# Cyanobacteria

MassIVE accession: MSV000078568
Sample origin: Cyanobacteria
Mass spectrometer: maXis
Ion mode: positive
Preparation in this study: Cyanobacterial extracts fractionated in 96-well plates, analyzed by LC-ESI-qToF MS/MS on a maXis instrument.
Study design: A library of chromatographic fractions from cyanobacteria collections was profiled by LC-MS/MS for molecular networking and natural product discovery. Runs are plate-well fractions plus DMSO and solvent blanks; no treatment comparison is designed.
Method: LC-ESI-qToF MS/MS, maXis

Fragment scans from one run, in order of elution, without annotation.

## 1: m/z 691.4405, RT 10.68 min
Peak m/z: 205.0860; 233.0815; 251.0909; 269.0981; 347.1408; 519.2960; 520.2938; 631.4157; 688.4786; 691.4399
Height: 15; 7; 24; 10; 9; 9; 7; 10; 10; 100

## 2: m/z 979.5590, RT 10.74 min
Peak m/z: 226.9487; 227.0364; 409.1753; 657.3478; 749.5132; 911.5700; 912.4677; 912.5710; 913.5754; 914.5757
Height: 18; 7; 7; 21; 7; 100; 8; 84; 27; 10

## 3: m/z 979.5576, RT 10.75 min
Peak m/z: 226.9553; 362.9322; 566.8858; 657.3394; 658.3540; 702.8731; 911.5686; 912.5739; 913.5723; 979.5691
Height: 8; 5; 8; 10; 8; 5; 100; 59; 26; 5

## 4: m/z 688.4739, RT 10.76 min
Peak m/z: 187.0745; 205.0835; 223.0944; 233.0828; 251.0936; 269.1046; 631.4137; 685.4360; 686.4596; 688.4773
Height: 52; 53; 55; 68; 100; 72; 47; 62; 56; 64

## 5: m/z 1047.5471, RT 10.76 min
Peak m/z: 226.9532; 364.9430; 440.1720; 484.9885; 566.8882; 657.3411; 911.5665; 912.5764; 913.5663; 1045.7662
Height: 44; 13; 13; 13; 15; 23; 100; 46; 40; 17

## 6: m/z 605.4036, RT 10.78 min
Peak m/z: 207.0606; 225.0750; 251.1078; 336.9240; 493.2759; 494.2786; 495.2899; 536.4631; 603.4026; 605.4026
Height: 4; 6; 3; 6; 7; 3; 6; 3; 3; 100

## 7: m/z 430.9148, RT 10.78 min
Peak m/z: 158.9655; 226.9525; 252.8733; 294.9454; 320.8624; 362.9221; 394.3802; 428.3143; 429.2802; 429.3148
Height: 17; 100; 11; 12; 13; 15; 9; 15; 12; 11

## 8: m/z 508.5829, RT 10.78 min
Peak m/z: 188.0702; 256.2974; 270.3196; 272.3150; 278.8681; 372.1796; 505.3142; 505.3465; 506.3093; 508.5811
Height: 3; 4; 5; 3; 3; 3; 7; 4; 4; 100

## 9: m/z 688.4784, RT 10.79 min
Peak m/z: 226.9506; 251.0914; 269.0983; 571.3942; 628.4573; 629.4455; 631.4133; 685.4323; 686.4513; 688.4714
Height: 28; 79; 45; 33; 32; 32; 90; 37; 37; 100

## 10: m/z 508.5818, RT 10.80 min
Peak m/z: 226.9565; 232.0914; 371.1701; 372.1559; 437.2331; 440.1502; 441.3038; 469.3767; 506.4645; 508.5809
Height: 9; 8; 9; 9; 10; 11; 14; 9; 10; 100

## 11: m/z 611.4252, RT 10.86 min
Peak m/z: 200.9589; 282.3138; 320.8762; 578.3494; 578.3876; 580.8354; 608.4094; 609.0754; 609.4340; 611.4240
Height: 18; 15; 13; 13; 11; 11; 20; 12; 11; 100

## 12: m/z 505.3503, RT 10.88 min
Peak m/z: 176.0709; 184.8892; 256.2601; 298.9736; 371.1598; 388.8436; 440.1566; 502.2669; 503.3883; 505.3430
Height: 21; 33; 31; 20; 28; 19; 21; 22; 19; 100

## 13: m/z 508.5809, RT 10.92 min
Peak m/z: 158.9613; 226.9558; 254.2836; 256.2979; 257.2683; 425.2690; 506.3664; 506.5281; 506.5761; 508.5814
Height: 7; 7; 7; 9; 7; 6; 8; 8; 10; 100

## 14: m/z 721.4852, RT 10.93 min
Peak m/z: 226.9554; 430.9212; 447.8979; 495.2881; 540.3397; 695.9047; 718.8169; 719.4854; 719.8316; 721.4859
Height: 20; 14; 21; 16; 19; 14; 43; 30; 35; 100

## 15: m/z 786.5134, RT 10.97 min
Peak m/z: 226.9538; 254.1531; 300.1604; 318.1635; 346.1629; 364.1620; 614.3726; 666.4725; 726.4809; 786.5118
Height: 25; 12; 11; 12; 13; 11; 15; 15; 29; 100

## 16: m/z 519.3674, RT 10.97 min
Peak m/z: 144.0781; 184.8911; 226.9593; 250.8773; 270.3144; 315.0718; 371.3389; 513.3727; 517.0851; 519.3667
Height: 4; 5; 4; 3; 12; 4; 4; 4; 4; 100

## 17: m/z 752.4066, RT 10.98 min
Peak m/z: 226.9533; 436.3060; 495.2995; 694.3752; 695.3461; 709.3784; 710.3834; 711.3799; 712.3807; 724.6788
Height: 11; 8; 13; 12; 12; 100; 81; 70; 51; 9

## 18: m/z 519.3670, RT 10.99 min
Peak m/z: 117.0921; 270.3181; 295.1208; 332.0966; 407.2410; 516.3917; 516.5378; 517.3790; 517.5184; 519.3664
Height: 1; 3; 2; 1; 4; 1; 2; 3; 2; 100

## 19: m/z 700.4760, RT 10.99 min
Peak m/z: 226.9529; 320.1498; 362.9290; 430.9129; 528.3292; 566.8854; 640.4615; 669.4606; 669.9777; 700.4775
Height: 46; 17; 14; 46; 19; 12; 28; 31; 19; 100

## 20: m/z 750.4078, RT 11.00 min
Peak m/z: 158.9873; 292.2046; 693.3349; 709.3824; 710.3868; 711.3785; 712.3837; 746.8345; 747.4984; 750.4123
Height: 6; 6; 7; 100; 62; 67; 22; 8; 14; 8

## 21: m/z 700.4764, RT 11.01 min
Peak m/z: 158.9629; 226.9515; 274.1472; 302.1374; 320.1485; 362.9262; 430.9137; 498.8944; 528.3311; 700.4752
Height: 14; 46; 13; 17; 14; 13; 28; 12; 21; 100

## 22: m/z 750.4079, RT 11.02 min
Peak m/z: 172.0757; 226.9532; 236.1590; 389.2535; 693.3492; 709.3828; 710.3835; 711.3799; 712.3837; 713.3809
Height: 4; 9; 5; 6; 4; 100; 40; 44; 21; 9

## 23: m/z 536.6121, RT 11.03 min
Peak m/z: 142.9365; 255.0482; 284.3267; 297.1704; 363.3047; 430.9244; 453.7791; 489.8199; 534.5986; 536.6113
Height: 23; 10; 14; 8; 9; 8; 12; 9; 11; 100

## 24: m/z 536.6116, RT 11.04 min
Peak m/z: 140.1359; 227.9630; 270.3052; 371.1645; 405.2974; 438.7523; 472.8087; 533.3730; 533.8318; 536.6144
Height: 11; 10; 8; 8; 10; 9; 10; 15; 9; 100

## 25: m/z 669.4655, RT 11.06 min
Peak m/z: 226.9517; 283.2605; 301.2207; 362.9208; 440.1501; 537.4537; 666.4445; 666.9798; 667.3889; 669.4642
Height: 4; 5; 3; 5; 4; 4; 5; 6; 6; 100

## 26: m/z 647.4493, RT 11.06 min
Peak m/z: 197.9706; 226.9507; 269.2564; 423.2021; 447.0982; 535.3193; 536.3281; 645.4156; 645.4691; 647.4483
Height: 9; 15; 10; 21; 9; 23; 18; 9; 11; 100

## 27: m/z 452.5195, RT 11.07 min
Peak m/z: 216.9222; 254.2954; 318.1836; 320.8581; 365.0812; 406.3422; 412.3724; 449.2463; 450.7382; 452.5205
Height: 13; 10; 8; 7; 8; 7; 7; 7; 8; 100

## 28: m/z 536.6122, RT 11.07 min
Peak m/z: 142.9350; 284.3330; 284.8298; 310.3044; 441.2845; 469.3571; 520.5563; 531.6962; 533.3929; 536.6111
Height: 19; 19; 13; 12; 11; 12; 12; 11; 24; 100

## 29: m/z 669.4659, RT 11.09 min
Peak m/z: 142.9391; 226.9493; 336.9328; 362.9286; 430.9164; 537.4519; 657.6464; 666.9868; 667.4096; 669.4664
Height: 4; 11; 4; 4; 8; 10; 4; 6; 4; 100

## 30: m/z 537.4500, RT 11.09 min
Peak m/z: 284.3371; 294.9318; 364.7970; 439.3418; 452.1366; 471.8202; 520.5712; 535.3328; 535.8471; 537.4487
Height: 15; 11; 12; 12; 12; 12; 14; 15; 12; 100

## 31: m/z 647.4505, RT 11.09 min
Peak m/z: 226.9515; 235.1269; 423.1981; 423.2646; 517.3078; 535.2130; 535.3254; 537.3279; 645.4609; 647.4475
Height: 11; 7; 11; 8; 7; 7; 19; 10; 9; 100

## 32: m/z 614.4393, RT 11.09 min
Peak m/z: 162.9454; 372.1784; 390.1891; 391.1947; 502.3148; 503.3188; 611.4249; 611.9278; 612.4321; 614.4374
Height: 6; 7; 16; 6; 22; 7; 18; 15; 8; 100

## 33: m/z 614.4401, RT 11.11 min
Peak m/z: 390.1951; 408.1419; 502.3163; 503.3169; 611.3145; 611.4290; 611.9262; 612.4187; 612.9288; 614.4413
Height: 7; 4; 14; 14; 4; 6; 4; 3; 3; 100

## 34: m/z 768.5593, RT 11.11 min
Peak m/z: 158.9648; 226.9509; 263.1332; 362.9277; 430.9173; 498.9027; 566.8877; 592.5251; 593.5309; 768.5599
Height: 12; 38; 9; 14; 11; 13; 13; 46; 23; 100

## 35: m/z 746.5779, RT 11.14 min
Peak m/z: 226.9527; 270.2773; 570.5403; 571.5499; 693.3439; 694.3580; 709.3804; 710.3820; 711.3818; 744.8286
Height: 4; 3; 3; 4; 11; 4; 100; 30; 7; 4

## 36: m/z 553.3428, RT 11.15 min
Peak m/z: 226.9506; 441.2166; 497.2779; 498.2814; 499.2829; 508.5438; 550.6243; 551.3708; 551.6292
Height: 4; 10; 100; 23; 5; 9; 20; 11; 5

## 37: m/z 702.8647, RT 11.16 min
Peak m/z: 158.9647; 158.9846; 226.9513; 362.9272; 430.9140; 566.8857; 589.3791; 669.4725; 669.9614; 700.4758
Height: 15; 17; 57; 41; 100; 30; 20; 18; 16; 42

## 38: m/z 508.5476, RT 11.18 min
Peak m/z: 172.1357; 229.2721; 256.2673; 284.2921; 313.3332; 397.2315; 420.7706; 470.3231; 504.9505; 508.5473
Height: 4; 4; 7; 5; 5; 4; 5; 6; 5; 100

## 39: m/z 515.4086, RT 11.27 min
Peak m/z: 193.1187; 226.9565; 237.1099; 243.9463; 283.3142; 319.2209; 454.4274; 512.6967; 513.3924; 515.4072
Height: 80; 10; 46; 13; 9; 10; 9; 10; 12; 100

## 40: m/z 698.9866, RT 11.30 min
Peak m/z: 226.9505; 264.2672; 362.9250; 430.9129; 566.8954; 634.4045; 634.8809; 696.6483; 697.4413; 698.9841
Height: 100; 15; 15; 53; 31; 19; 15; 12; 12; 43

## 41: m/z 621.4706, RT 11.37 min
Peak m/z: 138.0293; 211.0570; 226.9520; 407.2743; 408.2926; 477.3525; 507.3692; 510.3474; 603.4550; 621.4706
Height: 5; 13; 5; 6; 5; 6; 5; 6; 7; 100

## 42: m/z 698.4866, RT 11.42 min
Peak m/z: 158.9638; 219.1375; 226.9514; 311.2969; 362.9295; 430.9087; 566.8934; 634.4153; 694.9320; 698.4871
Height: 5; 4; 26; 9; 12; 13; 6; 5; 4; 100

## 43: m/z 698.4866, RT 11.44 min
Peak m/z: 226.9502; 311.2899; 362.9270; 430.9146; 498.9083; 566.8889; 657.8494; 695.9858; 696.5082; 698.4860
Height: 16; 11; 14; 13; 6; 11; 5; 5; 7; 100

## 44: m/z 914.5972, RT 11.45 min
Peak m/z: 226.9521; 283.0966; 294.9416; 471.3441; 482.3317; 648.4474; 803.8536; 855.5999; 912.6026; 914.5878
Height: 19; 14; 13; 14; 14; 13; 14; 15; 15; 100

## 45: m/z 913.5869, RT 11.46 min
Peak m/z: 226.9537; 227.9519; 430.9142; 658.3558; 659.3687; 827.5506; 830.5673; 909.6302; 911.5916; 913.5866
Height: 14; 16; 14; 15; 21; 12; 15; 20; 24; 100

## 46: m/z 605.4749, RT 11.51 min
Peak m/z: 161.8952; 200.9435; 352.2476; 439.1405; 472.8932; 602.4731; 602.7748; 603.4083; 603.4564; 605.4735
Height: 9; 9; 10; 10; 14; 10; 9; 15; 25; 100

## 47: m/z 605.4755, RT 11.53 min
Peak m/z: 74.0820; 129.9899; 293.2080; 387.3499; 469.3263; 476.5310; 602.4504; 603.4019; 603.4519; 605.4735
Height: 8; 7; 7; 7; 10; 8; 12; 30; 22; 100

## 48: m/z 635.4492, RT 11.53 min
Peak m/z: 158.9631; 226.9512; 362.9278; 411.1841; 430.9132; 498.9012; 521.3077; 523.3214; 633.4308; 635.4454
Height: 56; 89; 55; 16; 45; 37; 14; 19; 68; 100

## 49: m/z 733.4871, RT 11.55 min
Peak m/z: 226.9500; 235.0909; 279.0860; 362.9275; 430.9105; 621.3557; 673.4627; 717.9681; 730.5250; 733.4855
Height: 11; 5; 16; 6; 9; 7; 9; 5; 7; 100

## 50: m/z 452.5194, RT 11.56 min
Peak m/z: 103.8803; 137.8586; 158.9630; 228.2732; 267.3081; 387.1902; 406.1584; 432.2804; 450.3683; 452.5186
Height: 7; 7; 8; 8; 7; 7; 8; 9; 16; 100

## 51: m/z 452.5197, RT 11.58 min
Peak m/z: 187.0381; 188.0372; 230.2432; 385.1766; 386.1921; 388.2358; 403.2841; 413.2672; 450.2467; 452.5193
Height: 12; 5; 7; 5; 6; 7; 6; 6; 7; 100

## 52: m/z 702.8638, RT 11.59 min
Peak m/z: 158.9636; 226.9506; 294.9360; 362.9262; 430.9124; 498.9018; 698.9874; 699.4896; 699.9764; 700.0056
Height: 59; 92; 23; 19; 100; 34; 52; 30; 15; 20

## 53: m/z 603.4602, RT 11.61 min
Peak m/z: 197.9679; 272.2029; 282.3204; 349.2097; 381.1685; 468.5189; 601.3978; 601.4431; 601.5108; 603.4576
Height: 3; 3; 3; 3; 3; 3; 4; 4; 3; 100

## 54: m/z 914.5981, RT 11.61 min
Peak m/z: 158.9661; 226.9495; 332.1936; 418.1849; 503.2528; 854.5638; 855.5784; 856.5779; 911.6628; 914.5952
Height: 16; 21; 15; 16; 15; 20; 20; 16; 13; 100

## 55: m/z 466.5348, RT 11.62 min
Peak m/z: 128.9546; 211.2225; 226.9624; 242.2516; 397.2415; 406.9843; 436.3184; 464.2822; 464.5120; 466.5344
Height: 7; 9; 7; 8; 7; 8; 7; 7; 11; 100

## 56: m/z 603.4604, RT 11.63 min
Peak m/z: 226.9537; 235.1356; 291.1899; 292.2088; 347.2270; 370.1666; 430.9736; 601.4396; 601.5363; 603.4584
Height: 6; 3; 7; 3; 3; 3; 3; 7; 4; 100

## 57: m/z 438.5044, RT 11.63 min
Peak m/z: 131.9749; 146.9799; 214.2544; 357.1454; 371.1601; 398.6664; 407.3176; 435.3950; 436.3881; 438.5026
Height: 6; 6; 11; 7; 13; 6; 6; 6; 19; 100

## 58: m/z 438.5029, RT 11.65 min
Peak m/z: 137.1306; 186.2272; 208.2173; 232.9866; 235.1383; 367.7817; 372.1598; 373.1854; 394.4094; 438.4997
Height: 8; 9; 9; 10; 9; 9; 9; 11; 18; 100

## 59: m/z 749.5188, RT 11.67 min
Peak m/z: 311.2559; 430.9409; 495.2933; 496.2946; 709.3758; 710.3890; 711.3835; 712.3890; 747.5106; 749.5166
Height: 4; 3; 18; 5; 13; 8; 6; 3; 4; 100

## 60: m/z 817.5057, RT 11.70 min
Peak m/z: 226.9498; 362.9303; 495.2984; 535.2837; 749.5162; 750.5196; 751.5184; 771.4992; 801.7847; 815.4960
Height: 10; 10; 31; 9; 100; 57; 17; 10; 8; 10

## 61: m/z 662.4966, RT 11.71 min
Peak m/z: 147.0958; 158.9637; 320.8763; 430.9162; 550.3655; 551.3720; 576.4562; 613.7425; 660.4413; 662.4941
Height: 11; 15; 13; 26; 13; 14; 13; 11; 11; 100

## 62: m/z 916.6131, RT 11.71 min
Peak m/z: 373.1816; 376.1818; 433.2361; 522.5970; 749.5128; 750.5260; 854.5649; 857.6080; 914.5908; 916.6111
Height: 14; 14; 12; 15; 15; 16; 13; 14; 48; 100

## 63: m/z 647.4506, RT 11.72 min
Peak m/z: 211.0605; 229.0640; 405.1892; 423.2005; 461.2446; 475.2984; 535.3250; 536.3289; 587.4393; 647.4490
Height: 2; 2; 3; 6; 2; 2; 12; 4; 2; 100

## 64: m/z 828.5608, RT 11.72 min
Peak m/z: 288.1604; 306.1668; 309.1538; 328.1556; 334.1640; 374.1577; 768.5362; 781.4865; 825.7816; 828.5587
Height: 12; 17; 14; 13; 27; 18; 22; 14; 12; 100

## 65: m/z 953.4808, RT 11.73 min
Peak m/z: 495.2942; 496.2949; 535.2792; 749.5159; 750.5157; 751.5240; 771.5172; 907.4724; 908.4816; 950.6309
Height: 22; 14; 28; 100; 66; 24; 15; 26; 29; 17

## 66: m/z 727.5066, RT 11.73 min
Peak m/z: 276.1201; 311.2575; 477.3137; 541.3702; 547.4719; 685.4363; 686.4430; 716.2571; 724.5084; 727.5080
Height: 15; 61; 15; 15; 22; 42; 17; 14; 18; 100

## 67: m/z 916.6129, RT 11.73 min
Peak m/z: 321.1277; 360.1788; 495.2871; 749.5136; 750.5162; 854.5719; 856.5869; 913.8367; 914.5953; 916.6093
Height: 17; 27; 14; 30; 13; 19; 23; 12; 25; 100

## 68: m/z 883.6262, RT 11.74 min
Peak m/z: 495.2935; 513.3231; 515.3367; 749.5162; 750.5200; 751.5228; 781.5212; 784.5339; 881.5981; 883.6259
Height: 15; 3; 4; 100; 39; 17; 6; 5; 4; 17

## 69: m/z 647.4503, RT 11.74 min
Peak m/z: 213.0737; 423.1976; 461.2540; 479.2576; 535.3228; 536.3276; 537.3300; 591.3948; 644.5395; 647.4495
Height: 1; 6; 2; 2; 18; 4; 4; 3; 2; 100

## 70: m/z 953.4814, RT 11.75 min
Peak m/z: 226.9550; 495.2911; 496.2996; 535.2816; 749.5150; 750.5244; 771.5116; 907.4816; 908.4760; 951.6522
Height: 8; 11; 10; 20; 100; 65; 10; 28; 22; 8

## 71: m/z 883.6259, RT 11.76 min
Peak m/z: 157.1286; 495.2915; 496.2941; 749.5168; 750.5203; 751.5195; 781.5184; 782.5135; 783.5367; 883.6251
Height: 3; 12; 6; 100; 46; 11; 8; 6; 6; 14

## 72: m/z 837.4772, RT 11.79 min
Peak m/z: 158.9621; 226.9525; 295.1153; 581.2344; 583.2459; 584.2651; 702.8698; 834.5513; 835.5609; 837.4780
Height: 9; 18; 12; 26; 15; 8; 11; 13; 11; 100

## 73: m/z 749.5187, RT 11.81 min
Peak m/z: 205.0837; 251.0934; 495.2922; 496.2961; 575.3572; 687.4761; 709.3802; 710.3862; 747.5037; 749.5189
Height: 6; 10; 18; 8; 5; 4; 6; 5; 53; 100

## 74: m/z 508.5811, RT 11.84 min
Peak m/z: 284.2871; 306.9012; 358.1285; 371.1616; 372.1725; 380.4280; 439.1473; 440.1600; 505.5467; 508.5806
Height: 8; 8; 8; 17; 8; 9; 8; 9; 9; 100

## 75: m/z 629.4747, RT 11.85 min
Peak m/z: 226.9524; 240.2683; 297.2843; 318.2061; 379.9082; 625.7306; 627.3890; 627.4497; 627.5959; 629.4763
Height: 15; 10; 10; 10; 11; 11; 15; 18; 13; 100

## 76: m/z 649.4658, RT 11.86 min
Peak m/z: 167.0704; 195.0640; 213.0769; 477.3170; 535.3192; 536.3278; 590.4423; 646.5231; 647.4505; 649.4664
Height: 6; 8; 17; 10; 13; 7; 7; 7; 80; 100

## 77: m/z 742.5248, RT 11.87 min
Peak m/z: 251.0920; 269.1038; 311.2635; 572.3918; 575.3611; 630.3954; 635.3793; 685.5218; 687.4800; 742.5233
Height: 86; 20; 18; 21; 34; 22; 20; 18; 37; 100

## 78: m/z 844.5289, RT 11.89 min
Peak m/z: 379.1906; 497.3152; 498.3090; 665.4429; 775.5305; 776.5372; 777.5398; 778.5412; 787.5340; 802.5465
Height: 9; 9; 9; 11; 100; 35; 16; 13; 9; 9

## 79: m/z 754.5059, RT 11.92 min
Peak m/z: 685.4335; 686.4376; 687.4385; 698.4879; 711.3798; 712.3807; 750.5164; 751.5192; 752.5231; 752.5878
Height: 100; 48; 27; 19; 37; 21; 95; 57; 20; 18

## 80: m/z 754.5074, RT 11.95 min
Peak m/z: 500.3919; 685.4349; 686.4364; 709.3863; 710.3857; 711.3738; 712.3865; 750.5190; 751.5198; 752.5434
Height: 13; 100; 47; 20; 15; 25; 25; 68; 40; 21

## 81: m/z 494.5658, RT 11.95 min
Peak m/z: 158.9615; 226.9511; 270.3155; 278.0478; 347.0026; 360.6549; 362.9291; 448.7706; 493.0221; 494.5665
Height: 6; 11; 4; 3; 3; 3; 4; 3; 3; 100

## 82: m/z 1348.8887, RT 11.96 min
Peak m/z: 226.9548; 634.8754; 656.2332; 685.4349; 686.4401; 687.4434; 688.4418; 689.4310; 703.4497; 1348.8826
Height: 7; 4; 5; 100; 40; 17; 7; 6; 5; 15

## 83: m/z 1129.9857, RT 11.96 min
Peak m/z: 200.9523; 265.9617; 352.8982; 382.2067; 430.9177; 466.5323; 467.5386; 468.5385; 607.9402; 685.4319
Height: 5; 4; 5; 4; 7; 100; 43; 12; 5; 9

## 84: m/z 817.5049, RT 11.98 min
Peak m/z: 151.1262; 495.2962; 589.4774; 685.4326; 749.5170; 750.5168; 751.5441; 780.5305; 814.5690; 815.4945
Height: 17; 24; 44; 94; 100; 66; 21; 19; 21; 25

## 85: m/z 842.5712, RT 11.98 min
Peak m/z: 226.9509; 346.1607; 362.9304; 430.9151; 702.8585; 775.5361; 776.5409; 838.4778; 839.4861; 842.5733
Height: 59; 16; 21; 14; 25; 23; 15; 40; 41; 100

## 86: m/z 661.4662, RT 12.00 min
Peak m/z: 179.0722; 207.0639; 225.0780; 377.1952; 437.2167; 439.2028; 495.2684; 549.3386; 550.3405; 661.4667
Height: 3; 3; 7; 4; 8; 3; 6; 14; 3; 100

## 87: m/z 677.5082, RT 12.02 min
Peak m/z: 215.1242; 495.2663; 496.2763; 551.3296; 607.3947; 608.3928; 663.4504; 664.4611; 675.4406; 677.5054
Height: 14; 22; 18; 41; 34; 21; 56; 26; 16; 100

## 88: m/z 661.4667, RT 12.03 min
Peak m/z: 179.0690; 225.0762; 377.1943; 437.2126; 489.3185; 549.3405; 550.3434; 658.5029; 659.5007; 661.4655
Height: 4; 11; 4; 4; 3; 15; 3; 4; 3; 100

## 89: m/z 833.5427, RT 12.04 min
Peak m/z: 173.0793; 226.9531; 339.2300; 362.9263; 583.2592; 702.8699; 765.4952; 829.5750; 830.5717; 831.5708
Height: 65; 100; 31; 31; 56; 52; 32; 33; 88; 64

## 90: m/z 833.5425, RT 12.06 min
Peak m/z: 173.0782; 226.9516; 362.9269; 430.9120; 498.9062; 581.2298; 583.2562; 830.5690; 831.5898; 833.5535
Height: 75; 92; 40; 97; 37; 62; 65; 66; 100; 70

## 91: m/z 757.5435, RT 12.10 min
Peak m/z: 256.1320; 274.1361; 320.1477; 488.8647; 584.3967; 585.4001; 620.4320; 696.5207; 755.5365; 757.5399
Height: 27; 35; 35; 31; 25; 31; 24; 33; 29; 100

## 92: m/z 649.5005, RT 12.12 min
Peak m/z: 107.9716; 177.1235; 226.9468; 519.3655; 520.3730; 535.3361; 647.4520; 647.5078; 647.5601; 649.4999
Height: 12; 12; 14; 87; 14; 16; 23; 12; 11; 100

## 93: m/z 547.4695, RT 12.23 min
Peak m/z: 282.3172; 286.1277; 296.3340; 464.5225; 499.2796; 544.5446; 545.3784; 545.3890; 545.5504; 547.4713
Height: 31; 39; 33; 31; 42; 82; 76; 50; 34; 100

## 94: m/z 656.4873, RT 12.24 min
Peak m/z: 118.1235; 225.0739; 362.9260; 434.2525; 437.2193; 544.3798; 546.3744; 549.3437; 653.4051; 656.4859
Height: 22; 41; 29; 24; 43; 30; 31; 24; 21; 100

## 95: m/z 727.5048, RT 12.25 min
Peak m/z: 663.4658; 685.4352; 686.4396; 687.4453; 689.4465; 727.5077
Height: 4; 100; 36; 13; 4; 11

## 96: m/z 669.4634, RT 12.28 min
Peak m/z: 158.9663; 165.0957; 226.9547; 362.9341; 430.9121; 558.3686; 559.3715; 598.3917; 629.3728; 669.4572
Height: 38; 29; 100; 31; 47; 45; 38; 31; 31; 83

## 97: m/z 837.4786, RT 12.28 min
Peak m/z: 226.9512; 430.9187; 566.8884; 581.2346; 582.2411; 583.2516; 584.2535; 585.2531; 702.8663; 837.4759
Height: 27; 6; 10; 9; 7; 33; 10; 7; 6; 100

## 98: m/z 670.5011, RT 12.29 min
Peak m/z: 139.0830; 226.9517; 328.3971; 446.2509; 558.3771; 559.3802; 646.4374; 668.4911; 668.5527; 670.5042
Height: 7; 17; 7; 30; 44; 9; 8; 11; 10; 100

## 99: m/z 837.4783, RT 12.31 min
Peak m/z: 158.9618; 226.9495; 270.9849; 430.9110; 566.8922; 581.2317; 583.2510; 584.2542; 634.8753; 837.4739
Height: 8; 26; 7; 6; 12; 18; 54; 15; 7; 100

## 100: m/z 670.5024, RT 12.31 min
Peak m/z: 161.0986; 226.9529; 334.1240; 428.2352; 446.2518; 447.2512; 558.3761; 559.3763; 638.1617; 670.5000
Height: 4; 5; 5; 6; 17; 6; 22; 15; 4; 100
